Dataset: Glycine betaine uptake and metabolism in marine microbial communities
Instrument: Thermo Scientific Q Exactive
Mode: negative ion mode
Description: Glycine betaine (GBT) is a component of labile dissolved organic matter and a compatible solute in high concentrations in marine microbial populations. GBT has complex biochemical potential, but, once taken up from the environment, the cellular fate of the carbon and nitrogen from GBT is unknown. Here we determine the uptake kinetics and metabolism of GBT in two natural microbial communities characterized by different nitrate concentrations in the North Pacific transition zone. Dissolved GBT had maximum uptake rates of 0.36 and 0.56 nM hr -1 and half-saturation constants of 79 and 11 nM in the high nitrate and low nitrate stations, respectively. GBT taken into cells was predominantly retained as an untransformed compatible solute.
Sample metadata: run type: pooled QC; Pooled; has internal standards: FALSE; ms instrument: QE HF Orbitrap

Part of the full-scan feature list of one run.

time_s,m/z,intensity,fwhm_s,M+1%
1264,82.0398,4.7e5,19,-
1264,99.0188,4.0e5,8,-
1264,121.0396,4.0e5,9,-
1264,149.0459,3.6e5,10,-
1264,162.0665,3.6e5,11,-
1264,125.0345,3.4e5,19,-
1264,93.0082,3.4e5,11,-
1264,177.0775,3.1e5,15,-
1264,137.0347,3.1e5,18,-
1264,138.0663,3.0e5,20,-
1264,187.0618,2.9e5,20,-
1264,69.0081,2.6e5,8,-
1264,190.0728,2.2e5,16,-
1264,227.8137,2.2e5,28,-
1264,193.0725,1.5e5,6,-
1264,191.0569,1.4e5,14,-
1264,89.0131,1.2e5,13,-
1264,120.0192,1.1e5,8,-
1265,134.0350,7.7e5,10,-
1265,107.0240,6.5e5,10,-
1265,150.0663,5.4e5,10,-
1265,157.0511,4.9e5,7,-
1265,171.0668,4.6e5,14,-
1265,159.0667,3.9e5,8,-
1265,75.9934,3.1e5,121,-
1265,111.0189,2.7e5,10,-
1265,146.0350,2.7e5,15,-
1265,152.0456,2.6e5,10,-
1265,96.0079,2.5e5,7,-
1265,140.0455,2.4e5,25,-
1265,76.9868,2.3e5,15,-
1265,67.0290,2.3e5,8,-
1265,113.0345,2.2e5,18,-
1265,188.0571,2.0e5,7,-
1265,123.0188,1.9e5,9,-
1265,138.0298,1.8e5,8,-
1265,139.0503,1.7e5,12,-
1265,179.0567,1.6e5,10,-
1265,135.0554,1.6e5,6,-
1265,205.0726,1.5e5,14,-
